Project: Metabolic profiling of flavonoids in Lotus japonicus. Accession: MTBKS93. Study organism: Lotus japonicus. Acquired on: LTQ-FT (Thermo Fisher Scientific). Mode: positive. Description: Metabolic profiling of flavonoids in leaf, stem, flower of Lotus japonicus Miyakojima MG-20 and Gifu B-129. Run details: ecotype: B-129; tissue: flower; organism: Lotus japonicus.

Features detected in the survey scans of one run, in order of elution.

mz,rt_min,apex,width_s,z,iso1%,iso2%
525.1012,28.66,3.6e4,15,-,-,-
999.2152,28.66,3.0e4,13,1,46,-
775.1222,28.66,2.5e4,14,-,-,-
856.2929,28.68,1.3e5,7,1,38,9
423.1816,28.69,1.1e5,8,1,17,-
759.1493,28.69,3.0e4,16,-,-,-
445.1638,28.71,2.6e4,8,-,-,-
344.0123,28.71,2.5e4,19,-,-,-
581.1536,28.72,2.9e4,7,1,28,-
252.2180,28.74,6.2e4,7,-,-,-
250.2104,28.74,5.9e4,10,-,-,-
1019.2747,28.75,7.0e4,6,1,51,16
272.1925,28.75,6.6e4,12,-,-,-
638.1542,28.75,3.5e4,7,2,69,-
1059.2069,28.75,2.5e4,7,1,59,50
757.1869,28.78,7.8e4,8,1,41,9
518.1215,28.78,3.7e4,6,2,32,-
780.2104,28.80,1.4e5,10,1,26,-
495.2466,28.80,1.1e5,9,1,26,-
379.1143,28.80,8.8e4,8,-,-,-
291.0876,28.80,7.1e4,4,-,-,-
252.4105,28.80,5.4e4,8,3,31,-
261.1320,28.80,4.6e4,14,-,-,-
776.7005,28.80,4.4e4,8,-,-,-
759.2076,28.80,3.5e4,8,-,-,-
284.2080,28.80,3.3e4,14,-,-,-
779.1829,28.80,2.6e4,10,-,-,-
250.2105,28.81,5.7e4,6,-,-,-
470.3595,28.83,2.6e4,53,-,-,-
349.1849,28.83,2.4e4,121,-,-,-
272.1925,28.84,7.7e4,5,-,-,-
406.2094,28.84,3.1e4,8,-,-,-
545.6426,28.84,2.8e4,5,-,-,-
305.1584,28.89,3.7e4,28,-,-,-
505.3641,28.89,3.0e4,9,-,-,-
379.1020,28.91,3.8e4,7,1,18,-
627.1600,28.91,2.4e4,6,-,-,-
647.2013,28.92,9.3e4,6,1,29,-
641.1756,28.92,7.5e4,6,1,23,-
603.2953,28.92,2.9e4,6,-,-,-
404.2301,28.94,1.3e5,9,1,19,-
409.1855,28.94,1.2e5,7,1,16,-
374.1464,28.94,7.1e4,8,1,12,-
261.1320,28.94,4.8e4,12,-,-,-
973.3185,28.94,2.3e4,8,-,-,-
378.0314,28.95,2.9e4,10,-,-,-
591.1879,28.97,2.8e4,7,2,52,-
260.1140,28.97,2.4e4,42,-,-,-
250.2105,28.98,6.2e4,19,-,-,-
378.6078,29.00,8.3e4,12,2,43,-
376.0345,29.00,2.9e4,8,-,-,-
252.4101,29.01,9.3e4,6,3,30,-
433.1156,29.01,6.6e4,10,1,23,-
595.1705,29.01,4.7e4,9,1,30,-
404.1575,29.01,4.2e4,10,-,-,-
252.4075,29.01,3.9e4,7,3,40,-
777.2031,29.01,3.8e4,11,-,-,-
758.1838,29.01,2.9e4,11,1,51,-
788.6850,29.01,2.6e4,9,-,-,-
776.7015,29.03,9.0e4,11,1,19,-
295.2686,29.03,5.0e4,37,-,-,-
300.2030,29.03,2.5e4,70,-,-,-
1154.3128,29.04,3.2e4,10,2,87,-
378.0315,29.04,3.0e4,6,-,-,-
252.2181,29.06,7.8e4,30,1,16,-
261.1320,29.06,4.4e4,28,-,-,-
784.1861,29.06,3.2e4,10,2,79,-
776.1994,29.08,1.3e5,12,-,-,-
788.1831,29.08,3.1e4,10,1,44,53
418.6021,29.09,4.4e4,13,2,40,-
439.1155,29.09,3.6e4,15,2,44,-
801.1907,29.09,3.3e4,14,1,38,-
398.1102,29.12,2.4e4,9,-,-,-
420.1820,29.15,6.9e4,25,-,-,-
505.3639,29.17,4.9e4,13,-,-,-
561.1972,29.18,6.3e4,7,1,29,-
573.2323,29.18,4.5e4,9,1,21,-
394.1515,29.18,4.1e4,9,1,21,-
614.1209,29.18,4.1e4,7,1,31,-
784.3228,29.18,3.4e4,48,-,-,-
424.1080,29.18,2.7e4,7,-,-,-
556.2418,29.20,6.6e4,9,1,29,-
578.1877,29.20,4.1e4,8,-,-,-
391.1729,29.20,3.9e4,8,-,-,-
556.2055,29.20,3.5e4,8,1,34,-
271.1847,29.20,2.3e4,9,-,-,-
413.1549,29.21,4.1e4,9,-,-,-
348.1303,29.23,5.8e4,3,-,-,-
340.1617,29.25,5.4e4,8,1,10,-
345.1171,29.25,4.7e4,8,1,15,-
411.1644,29.26,6.5e4,9,1,25,-
250.2104,29.26,5.0e4,10,-,-,-
373.2238,29.26,3.4e4,9,-,-,-
376.0342,29.26,2.9e4,18,-,-,-
908.2499,29.28,7.3e4,7,1,37,14
406.2091,29.29,9.1e4,8,1,20,-
321.1193,29.29,8.1e4,4,-,-,-
867.2194,29.29,5.6e4,11,1,46,-
546.1968,29.29,4.3e4,8,-,-,-
641.1749,29.31,1.3e5,8,1,32,9
252.2180,29.31,5.2e4,23,-,-,-
1155.2865,29.31,3.6e4,13,1,70,-
389.1824,29.31,3.2e4,8,-,-,-
736.3066,29.31,2.3e4,7,-,-,-
758.2887,29.32,4.4e4,6,1,35,-
753.3332,29.34,3.0e4,7,-,-,-
272.1925,29.37,6.7e4,11,-,-,-
749.1747,29.38,6.0e4,11,-,-,-
983.9830,29.38,4.4e4,14,2,78,-
376.0342,29.38,3.0e4,5,-,-,-
420.1883,29.38,2.5e4,12,-,-,-
1096.3001,29.38,2.4e4,9,1,54,-
367.1041,29.40,9.1e4,12,2,31,-
956.4098,29.40,7.4e4,11,1,42,-
250.2104,29.40,4.9e4,6,-,-,-
1061.3544,29.40,2.4e4,5,2,111,-
695.2548,29.41,1.6e5,9,1,33,-
540.6660,29.41,1.3e5,9,2,45,-
757.1687,29.41,1.1e5,11,1,33,57
887.7912,29.41,5.1e4,8,2,90,-
386.0866,29.41,5.1e4,13,-,-,-
761.1636,29.41,4.3e4,11,1,35,-
595.1480,29.41,4.3e4,10,1,35,-
596.1855,29.41,3.8e4,9,-,-,-
548.6525,29.41,3.5e4,9,2,43,-
726.2118,29.41,3.3e4,8,2,62,-
391.2345,29.41,2.9e4,9,-,-,-
899.7750,29.41,2.3e4,6,1,88,-
714.2284,29.43,1.2e5,7,2,63,-
460.3139,29.43,7.6e4,9,-,-,-
739.2195,29.43,6.6e4,11,1,32,-
393.1886,29.43,6.0e4,10,-,-,-
760.3408,29.43,3.5e4,7,-,-,-
552.6496,29.43,3.4e4,9,1,53,-
437.2378,29.45,1.6e5,10,1,19,-
415.2557,29.45,5.5e4,7,-,-,-
250.2105,29.45,5.3e4,10,-,-,-
375.0903,29.45,2.6e4,9,-,-,-
455.0669,29.45,2.6e4,16,-,-,-
748.1666,29.46,2.4e4,10,-,-,-
451.0711,29.48,7.2e4,17,1,18,54
394.1515,29.48,3.0e4,7,-,-,-
469.3560,29.49,7.6e4,110,-,-,-
756.3094,29.49,4.2e4,7,1,31,-
573.2324,29.49,3.8e4,9,1,28,-
556.2055,29.49,3.5e4,10,-,-,-
925.3129,29.49,2.3e4,7,1,49,-
520.2315,29.51,1.0e5,8,1,23,-
578.1875,29.51,2.4e4,10,-,-,-
409.1851,29.54,2.4e4,7,-,-,-
261.1320,29.57,4.3e4,7,-,-,-
903.2936,29.60,7.1e4,6,1,37,15
250.2104,29.60,4.5e4,4,-,-,-
344.2294,29.60,2.8e4,29,-,-,-
272.1924,29.61,7.4e4,21,-,-,-
462.6098,29.63,2.6e4,7,2,44,-
252.2179,29.65,5.4e4,5,-,-,-
505.3636,29.65,4.6e4,63,-,-,-
250.2103,29.65,4.6e4,5,-,-,-
421.1835,29.66,4.0e4,8,1,25,-
426.1389,29.66,4.0e4,10,1,19,-
563.1577,29.66,2.4e4,12,1,37,-
404.1568,29.68,1.1e5,9,1,17,-
377.1471,29.69,3.8e4,8,1,25,-
261.1319,29.69,3.8e4,10,-,-,-
295.2684,29.72,4.0e4,14,-,-,-
829.2442,29.74,6.8e4,7,1,38,11
327.1088,29.74,3.0e4,10,-,-,-
271.1854,29.74,2.5e4,11,-,-,-
252.2179,29.76,6.1e4,7,1,17,-
561.1970,29.77,3.1e4,13,-,-,-
556.2416,29.79,3.9e4,10,1,29,-
263.1288,29.79,3.0e4,5,-,-,-
267.2377,29.79,2.3e4,6,-,-,-
521.2042,29.82,1.2e5,11,1,28,-
389.2187,29.82,3.8e4,12,1,21,-
376.0341,29.82,2.7e4,14,-,-,-
551.1130,29.84,2.5e4,10,-,-,-
907.3635,29.84,2.4e4,8,1,55,-
250.2104,29.85,4.6e4,11,-,-,-
603.3381,29.85,3.1e4,8,1,26,-
272.1924,29.88,7.0e4,15,-,-,-
281.1395,29.88,2.4e4,8,-,-,-
540.1739,29.90,9.3e4,10,1,27,-
378.1200,29.90,6.8e4,9,1,23,-
263.1289,29.90,5.5e4,7,-,-,-
252.2180,29.90,5.5e4,8,-,-,-
344.2293,29.90,2.6e4,31,-,-,-
284.2079,29.90,2.5e4,7,-,-,-
557.2006,29.91,9.6e4,11,1,27,-
562.1559,29.91,7.9e4,11,-,-,-
250.2104,29.93,5.1e4,22,-,-,-
271.1854,29.94,2.3e4,9,-,-,-
404.1569,29.96,3.8e4,17,1,18,-
565.1902,29.96,2.8e4,8,-,-,-
548.1637,29.97,6.1e4,9,1,24,-
579.1527,29.97,5.2e4,9,1,26,-
851.2270,29.97,4.8e4,7,1,43,-
570.1459,29.97,4.8e4,9,1,18,-
261.1319,29.97,3.7e4,26,-,-,-
